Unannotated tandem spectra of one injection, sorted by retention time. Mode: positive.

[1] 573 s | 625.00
357.148 100
457.220 63
264.232 58
351.130 50
276.232 47
279.094 44
201.047 41
539.283 39
84.960 33
319.224 25
533.368 21
453.246 20
321.241 19
244.113 19
361.235 17
100.076 17
91.054 17
335.125 16
282.222 15
358.151 15
458.224 14
252.233 14
98.961 14
451.232 13
611.306 13
288.233 13
119.086 13
314.286 11
277.236 10
138.066 10
415.209 10
301.076 10
270.222 10
280.127 9
265.237 9
95.086 9

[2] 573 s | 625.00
357.147 100
264.233 74
457.220 66
539.282 58
201.047 53
279.095 53
276.233 53
351.130 49
335.127 43
84.960 37
244.113 33
319.223 32
453.248 25
321.240 24
91.054 24
100.076 23
415.208 20
451.232 18
533.367 18
98.962 17
282.222 17
301.078 17
611.303 17
458.225 16
358.152 15
361.235 15
270.223 15
288.232 14
252.233 14
95.086 14
540.286 13
119.086 13
277.233 13
577.390 13
250.161 12
265.236 12

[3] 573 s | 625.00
357.147 100
539.283 79
264.233 78
335.126 77
279.094 60
276.233 59
457.220 58
201.047 56
244.112 53
84.960 47
415.210 41
91.055 39
351.130 37
319.224 37
321.240 28
577.393 27
98.962 22
100.076 20
282.223 20
301.077 20
540.286 19
288.233 19
491.258 19
453.245 19
250.160 18
451.231 18
533.367 18
95.087 17
119.086 16
358.150 16
252.232 16
221.122 15
280.207 15
124.087 15
314.285 14
207.105 14

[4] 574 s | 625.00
335.126 100
539.283 82
264.233 79
357.147 77
415.209 71
244.113 62
276.233 60
201.047 59
279.094 58
457.221 48
91.054 46
84.960 40
319.224 35
351.130 33
577.393 28
321.240 27
491.258 26
282.223 25
98.962 24
100.076 23
280.206 20
453.246 19
250.161 19
540.286 19
301.076 18
451.230 18
611.304 17
288.231 17
336.129 16
416.213 16
427.211 15
245.118 15
358.152 14
124.087 14
314.286 14
247.148 13

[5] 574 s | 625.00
335.127 100
415.209 78
539.283 62
264.233 58
244.113 55
357.148 51
279.094 47
276.232 46
201.047 42
311.295 40
91.055 38
84.960 35
319.225 31
457.220 30
577.392 28
491.259 25
282.222 24
351.130 22
321.242 21
405.262 19
98.962 18
250.160 18
540.286 17
100.076 17
416.214 16
336.129 16
301.076 15
280.206 15
451.232 14
515.264 14
288.232 13
611.304 13
207.104 13
221.120 12
247.150 12
245.116 12

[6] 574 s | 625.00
311.295 100
415.209 78
335.126 73
244.113 43
264.232 43
539.282 41
276.232 37
201.047 36
279.093 36
91.054 32
430.389 31
357.148 30
84.960 26
319.224 23
282.222 22
515.262 22
312.299 21
405.260 21
416.213 20
577.392 18
491.258 18
250.160 15
321.241 15
457.220 15
336.130 15
280.206 14
100.076 14
451.229 13
301.076 12
98.962 12
540.285 11
351.131 11
245.118 10
288.233 10
207.102 9
247.150 9

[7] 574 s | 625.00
311.295 100
415.209 41
430.389 31
335.126 30
264.233 22
244.113 20
279.094 19
312.298 19
539.283 19
515.262 19
276.233 18
201.047 18
405.262 16
319.224 12
282.223 12
84.960 12
91.054 12
357.148 11
416.212 9
250.160 9
431.392 8
321.240 8
451.232 8
577.393 8
301.076 7
491.259 7
100.076 7
280.207 6
621.421 6
336.129 6
98.962 6
516.267 6
245.116 5
252.234 5
288.231 5
351.131 5

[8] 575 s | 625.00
311.295 100
430.389 30
415.209 26
312.298 20
515.262 20
405.261 13
335.126 12
264.232 12
279.093 11
539.283 10
276.232 10
201.047 10
244.113 10
282.222 9
319.224 9
431.393 8
84.960 7
91.054 7
357.148 6
451.232 6
621.418 5
416.212 5
516.266 5
321.240 5
250.160 5
280.206 4
100.076 4
577.393 4
301.074 4
98.962 4
207.105 3
540.286 3
95.085 3
351.132 3
406.265 3
283.224 3

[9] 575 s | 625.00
311.295 100
430.389 33
515.261 23
312.298 22
415.209 19
405.261 12
264.233 11
282.222 11
279.094 9
276.232 9
539.283 9
201.047 9
431.392 9
319.225 8
84.960 7
335.126 7
244.113 7
621.418 6
516.265 6
451.230 4
91.055 4
416.213 4
357.148 4
250.159 4
321.240 4
98.962 4
301.076 4
100.076 3
406.264 3
427.211 3
280.206 3
288.232 3
252.233 3
577.391 3
622.421 2
453.245 2

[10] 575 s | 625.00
311.295 100
430.389 32
515.262 27
312.298 20
415.209 14
282.222 13
405.261 12
264.232 12
276.232 10
279.094 9
539.281 9
319.223 9
431.393 9
201.047 8
84.960 8
516.266 7
621.418 6
451.230 5
244.113 5
357.147 5
427.209 4
321.240 4
91.055 4
246.129 4
335.125 4
98.962 4
100.076 3
416.213 3
250.158 3
280.206 3
288.233 3
283.224 3
301.075 3
406.265 3
95.086 3
252.232 2

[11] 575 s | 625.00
311.295 100
430.389 34
515.261 34
312.297 20
282.222 17
264.232 15
276.233 13
405.261 13
319.224 13
279.093 13
415.210 12
201.046 12
539.282 12
427.209 12
84.960 11
516.265 10
431.392 9
621.416 8
246.128 7
321.239 6
357.148 5
98.962 5
100.076 5
244.113 5
451.230 5
91.055 4
301.075 4
283.225 4
288.233 4
250.160 4
337.177 4
207.105 3
623.305 3
95.086 3
252.232 3
406.263 3

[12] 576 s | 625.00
311.295 100
515.262 44
427.210 34
430.389 31
282.222 31
264.233 26
276.232 23
279.094 23
312.297 21
319.224 21
201.046 20
539.282 19
246.128 17
415.209 17
84.960 15
405.261 13
516.265 12
621.417 11
421.234 9
100.076 9
431.393 9
301.076 8
98.961 8
321.238 7
283.226 7
428.211 7
357.148 7
323.198 7
95.086 7
337.179 6
288.234 6
260.143 6
250.160 6
623.306 6
244.113 6
91.054 6

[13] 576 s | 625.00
311.295 100
427.209 95
515.262 58
282.222 49
264.233 43
279.094 42
201.046 40
276.233 38
415.209 35
246.128 34
319.225 34
430.390 33
539.283 29
323.198 29
421.233 27
84.960 25
428.213 22
337.180 18
312.298 18
98.962 15
621.421 15
301.076 14
321.242 14
394.330 14
516.263 13
100.076 13
405.261 12
283.225 12
260.143 10
95.086 10
250.160 10
124.087 10
623.305 10
320.229 9
288.232 9
357.148 9

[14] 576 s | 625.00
427.209 100
323.198 46
421.232 39
282.222 39
311.295 37
415.210 36
515.262 35
264.232 32
279.094 30
276.233 29
246.127 29
319.224 28
201.046 26
539.282 25
428.213 24
394.330 24
84.960 20
337.178 17
430.390 13
100.076 12
98.962 11
516.267 10
449.285 10
321.143 10
95.086 9
321.240 9
288.232 9
301.076 9
207.107 9
231.104 9
260.145 8
324.203 8
429.223 8
623.307 8
416.213 8
312.299 7

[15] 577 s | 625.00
427.209 100
323.198 72
421.233 50
415.209 42
394.329 33
515.261 30
264.233 28
282.222 26
246.128 25
279.094 24
201.046 24
539.283 23
428.212 23
276.232 21
319.225 20
324.202 17
84.960 16
311.294 14
449.289 13
337.178 12
321.142 12
100.077 10
422.235 10
516.266 9
416.213 9
98.962 9
395.333 9
429.221 8
301.076 8
260.146 7
91.055 7
281.151 6
288.232 6
623.304 6
250.159 6
101.060 6

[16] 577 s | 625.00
323.199 100
427.209 76
421.233 55
415.209 44
394.329 36
515.262 29
264.233 19
324.202 19
282.222 17
539.282 16
428.212 16
201.047 16
246.128 16
449.287 16
276.232 15
279.094 15
319.224 14
321.144 12
84.960 12
416.212 11
422.236 9
337.178 8
395.333 8
516.265 7
311.295 7
301.217 7
100.076 6
98.962 6
429.222 6
146.982 6
301.076 5
231.107 5
260.144 5
321.240 5
95.087 5
623.307 4

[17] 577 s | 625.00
323.198 100
427.209 49
415.209 41
421.233 39
394.329 30
515.261 22
324.202 20
449.287 14
264.232 13
279.094 12
428.213 11
539.283 11
201.047 11
276.232 10
282.222 10
416.213 10
246.128 9
319.224 9
321.143 9
301.217 8
422.236 8
84.960 7
395.333 7
516.266 6
429.221 5
98.962 5
337.178 4
146.982 4
623.305 4
450.292 4
100.076 4
254.191 3
91.054 3
95.086 3
301.076 3
540.286 3

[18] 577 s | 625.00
323.198 100
415.210 37
427.210 31
421.233 28
324.202 21
394.329 21
515.262 20
449.288 14
264.233 9
539.284 9
416.213 9
201.047 8
279.094 8
276.232 7
301.217 7
282.221 7
428.213 7
321.143 6
246.129 6
84.960 6
516.266 6
319.224 5
422.235 5
395.332 4
146.982 4
98.962 3
254.191 3
513.247 3
100.076 3
429.222 3
91.054 3
450.290 3
623.304 3
325.207 3
337.177 3
301.076 3

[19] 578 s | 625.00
323.198 100
415.209 38
427.210 20
324.202 20
421.233 19
394.330 16
515.261 15
449.287 10
416.213 9
264.233 8
279.094 7
539.283 7
301.216 7
276.233 7
201.047 6
84.960 6
282.222 5
321.142 4
319.223 4
428.213 4
516.266 4
360.364 4
246.128 3
513.246 3
98.962 3
395.333 3
91.054 3
325.207 3
254.191 3
422.236 3
429.223 3
100.076 2
283.212 2
301.076 2
450.291 2
95.086 2

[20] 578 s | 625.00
323.198 100
415.210 37
324.202 20
427.209 17
421.232 13
515.261 11
394.330 11
449.288 9
360.363 9
416.213 9
264.233 8
539.283 8
279.094 7
276.233 7
201.047 7
301.217 7
84.960 5
301.142 5
282.222 5
513.247 4
319.224 4
428.213 4
91.054 4
254.192 4
321.143 3
516.266 3
268.301 3
98.962 3
100.076 3
422.236 3
395.334 2
301.076 2
325.207 2
450.292 2
246.129 2
95.086 2

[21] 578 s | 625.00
323.198 100
415.209 40
324.202 21
427.209 21
360.363 21
301.142 12
515.262 11
264.232 10
279.094 9
421.233 9
416.213 9
539.282 9
276.233 8
201.047 8
394.330 8
84.960 7
268.301 7
91.055 7
301.216 7
449.287 7
513.248 5
319.224 5
254.191 5
361.366 5
282.222 5
428.212 5
98.962 4
493.314 4
301.076 3
100.076 3
516.264 3
95.085 3
149.024 3
155.086 3
262.158 2
321.239 2

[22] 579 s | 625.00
323.198 100
415.209 41
360.363 37
427.209 31
301.141 24
324.202 18
279.094 12
264.232 12
201.047 12
539.284 11
268.300 11
91.055 11
276.232 11
84.960 9
493.315 9
361.366 9
416.213 9
515.262 9
301.217 8
513.247 7
428.214 7
254.192 7
282.222 6
421.233 6
149.024 6
319.224 6
394.330 5
449.287 5
155.086 5
98.962 5
100.076 5
301.075 4
302.145 4
95.086 4
124.088 4
262.160 3

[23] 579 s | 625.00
323.198 100
360.362 65
427.209 56
301.141 53
415.210 42
493.313 26
201.047 22
279.094 21
264.233 21
324.202 20
268.300 20
539.282 19
91.055 18
276.232 17
361.366 15
84.960 13
428.212 13
149.023 12
254.191 12
515.261 11
155.086 10
416.213 10
282.221 10
513.247 9
319.224 8
301.076 8
302.144 8
494.317 7
98.961 7
261.044 7
100.076 7
301.218 7
421.233 5
95.085 5
288.232 5
429.219 5

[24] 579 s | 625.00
427.210 100
301.142 91
323.198 81
360.363 76
493.313 52
415.210 39
539.282 35
279.094 33
201.047 31
264.232 27
276.233 26
268.300 25
428.214 23
91.055 23
149.024 22
361.366 21
84.960 19
324.202 17
254.192 15
155.086 15
515.262 14
302.147 14
513.247 14
319.224 14
301.076 13
494.318 13
98.962 12
261.044 11
282.223 11
100.076 10
416.213 10
325.213 9
288.233 9
95.085 8
321.239 8
540.286 8

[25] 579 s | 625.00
427.209 100
301.141 85
493.314 56
360.362 52
323.198 39
539.283 36
279.094 27
201.047 26
264.232 25
415.209 24
276.232 24
428.212 22
149.024 21
84.960 21
91.054 17
515.262 16
494.316 16
268.301 15
302.145 15
254.192 15
319.225 14
155.085 13
325.214 13
361.366 12
100.075 11
98.962 11
261.044 11
301.076 10
282.222 10
429.219 10
540.288 9
513.247 9
288.233 8
324.202 7
165.070 7
321.240 7

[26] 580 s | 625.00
427.209 100
301.142 72
493.313 54
539.283 45
360.363 33
325.214 29
279.093 29
264.233 27
201.047 27
276.233 27
428.213 23
515.262 22
415.209 20
323.198 20
84.960 19
149.024 19
494.317 13
91.055 13
302.146 12
98.962 12
155.086 12
319.223 11
540.286 11
254.191 10
268.301 10
301.075 9
100.076 9
261.044 9
429.222 8
537.341 8
282.223 8
361.368 8
210.088 7
432.269 7
513.247 7
258.130 7

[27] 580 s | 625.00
427.209 100
301.141 71
325.214 68
539.282 58
493.314 47
515.262 44
279.094 30
201.047 29
264.232 27
276.233 27
415.211 25
428.212 23
360.363 21
84.960 20
537.340 18
149.023 17
540.288 15
326.217 15
323.200 14
494.319 13
98.962 13
100.076 13
319.224 13
91.054 12
302.146 12
516.266 11
282.223 11
301.076 10
155.085 10
432.267 10
261.044 9
254.191 9
255.173 9
429.219 8
124.087 8
252.232 8

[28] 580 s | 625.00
325.214 100
427.209 66
515.261 60
301.141 53
539.283 52
537.340 33
279.094 28
493.313 27
201.047 26
264.233 25
276.233 23
415.209 22
516.266 18
326.217 18
84.960 18
428.213 15
540.287 14
149.023 13
98.962 12
319.224 11
360.364 10
100.075 10
302.144 9
91.055 9
301.076 9
432.268 8
454.284 8
538.344 8
282.221 8
429.224 8
311.296 8
323.198 7
155.086 7
261.044 7
245.190 7
255.173 7

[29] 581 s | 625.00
325.214 100
515.262 57
539.282 36
301.141 33
427.209 29
537.340 27
326.217 20
415.210 19
279.095 16
201.047 16
516.266 15
276.232 15
264.232 14
149.023 12
84.960 11
493.315 10
319.224 8
540.287 8
538.344 8
454.283 7
98.962 7
245.190 7
100.076 6
428.212 6
301.076 6
91.055 5
282.222 5
311.295 5
261.042 5
302.145 5
432.269 5
360.364 5
303.233 5
416.214 4
429.224 4
252.233 4

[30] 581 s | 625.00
325.214 100
515.262 59
301.142 30
537.341 27
539.283 27
326.218 20
516.265 16
427.210 14
279.095 13
415.210 13
201.047 12
149.024 11
276.233 10
264.233 10
84.960 8
245.190 7
319.224 6
538.345 6
540.286 6
454.282 6
261.044 5
302.146 5
303.234 5
312.363 5
311.296 5
301.076 5
100.076 5
98.962 4
282.223 4
493.313 4
91.054 3
476.296 3
288.232 3
124.087 3
217.054 3
133.088 3

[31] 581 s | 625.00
325.214 100
515.262 57
301.142 30
537.341 24
539.283 23
326.218 20
516.266 16
149.024 11
415.210 10
279.095 10
312.364 10
201.047 10
427.210 9
264.233 9
276.233 8
84.960 7
245.191 7
538.344 7
540.288 5
454.282 5
319.224 5
581.367 5
261.045 5
476.296 5
303.233 5
302.145 5
98.962 4
100.076 4
301.077 4
311.295 4
217.055 3
282.223 3
91.055 3
517.268 3
210.087 3
288.233 3

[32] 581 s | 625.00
325.214 100
515.262 58
301.142 34
539.283 23
537.339 22
326.217 21
516.264 16
312.362 15
149.024 13
279.094 11
201.047 10
581.365 10
427.209 10
264.233 9
276.232 8
415.209 8
84.960 8
245.190 7
476.295 7
261.044 6
540.286 6
302.145 6
538.344 6
319.224 5
303.232 5
454.281 4
98.962 4
282.223 4
301.076 4
217.054 4
100.076 4
601.298 4
311.295 4
582.371 3
517.268 3
498.307 3

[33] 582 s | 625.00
325.214 100
515.262 58
301.141 40
539.283 25
312.363 23
581.366 20
326.217 19
537.339 17
516.266 15
149.023 14
427.209 13
279.094 12
201.047 11
264.233 9
276.233 9
84.960 8
476.294 8
245.190 7
415.210 7
302.144 7
261.044 7
540.287 7
319.226 6
498.310 6
582.370 6
601.300 5
98.962 5
303.232 5
538.345 5
282.222 5
100.077 5
383.205 5
476.797 4
301.075 4
454.282 4
217.053 4

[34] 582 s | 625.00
325.214 100
515.262 70
301.142 43
581.366 36
539.283 34
312.363 32
427.209 25
326.217 21
516.266 19
201.047 17
279.094 16
149.024 15
537.339 15
383.205 15
264.234 13
276.233 12
84.960 12
476.296 11
582.368 11
498.308 11
319.225 8
540.285 8
415.210 8
601.300 7
313.366 7
261.044 7
282.222 7
245.188 6
302.144 6
471.329 6
301.075 6
100.076 6
339.193 6
133.087 6
98.962 6
476.797 6

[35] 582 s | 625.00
325.214 100
515.262 78
581.366 52
539.283 43
312.363 39
301.141 38
383.204 37
427.209 36
279.095 22
516.265 21
326.217 19
201.047 18
264.232 17
498.308 16
276.232 15
149.024 15
582.370 15
84.960 14
540.286 11
476.295 11
537.340 11
520.323 10
319.225 9
428.214 9
98.962 8
339.192 8
301.076 8
313.367 8
384.208 8
471.329 8
415.209 7
498.809 7
311.296 7
601.299 7
100.076 7
282.223 7

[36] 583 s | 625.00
325.214 100
383.204 86
515.261 78
581.366 53
427.209 44
539.284 44
312.363 36
301.142 26
516.265 22
279.094 20
326.217 20
201.047 19
498.308 19
582.371 16
520.322 16
276.233 15
264.232 15
384.207 15
84.960 14
281.051 11
149.024 11
428.213 10
319.224 10
540.285 10
327.143 10
100.076 9
476.296 9
339.193 9
98.962 9
311.295 8
498.810 8
301.076 8
415.209 7
313.367 7
623.304 7
520.822 7

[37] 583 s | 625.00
383.204 100
325.214 79
515.262 51
427.209 27
581.365 25
539.282 23
384.208 20
326.217 16
312.363 16
281.052 14
516.265 13
520.321 12
279.094 12
201.047 12
327.141 10
276.232 10
264.233 9
301.141 9
84.960 9
339.193 8
498.307 8
582.369 7
542.333 6
520.822 6
319.224 6
428.212 6
540.286 6
245.190 5
311.295 5
133.087 5
498.809 5
267.122 5
98.961 4
301.076 4
282.222 4
623.306 4

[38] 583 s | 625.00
383.204 100
325.214 63
515.261 25
384.208 19
326.217 14
281.051 14
427.210 12
327.142 9
539.282 9
581.366 9
516.265 6
312.362 6
520.321 6
279.094 6
201.047 6
542.334 5
276.233 5
84.960 5
339.193 5
264.232 4
245.190 4
265.020 4
267.121 4
498.307 3
282.052 3
319.224 3
520.822 3
385.209 3
303.233 3
540.286 3
383.403 3
268.206 3
281.137 3
98.962 3
542.834 2
582.370 2

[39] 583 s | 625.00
383.204 100
325.214 54
384.207 19
515.262 14
281.051 13
326.217 11
327.142 8
427.209 5
539.284 5
267.121 4
542.333 4
516.265 4
339.192 3
245.191 3
279.094 3
201.046 3
383.402 3
520.322 3
282.052 3
276.233 3
265.019 3
312.363 3
581.366 3
385.210 3
264.232 3
303.232 3
281.137 3
84.960 3
129.018 2

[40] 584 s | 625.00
383.204 100
325.214 51
384.208 21
281.052 13
326.217 11
515.262 9
327.142 8
383.402 4
267.121 4
282.053 4
539.283 3
245.190 3
265.020 3
385.211 3
339.194 3
542.334 3
281.137 3
201.047 3
427.209 3
303.232 2
516.266 2
279.094 2
129.019 2
283.050 2
564.347 2

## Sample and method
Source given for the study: cover crops
Study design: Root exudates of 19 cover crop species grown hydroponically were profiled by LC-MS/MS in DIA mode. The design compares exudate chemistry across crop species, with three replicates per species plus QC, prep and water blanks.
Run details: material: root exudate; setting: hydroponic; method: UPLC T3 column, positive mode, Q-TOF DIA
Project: CoverCrop RootExudates LCMS/MS DIA
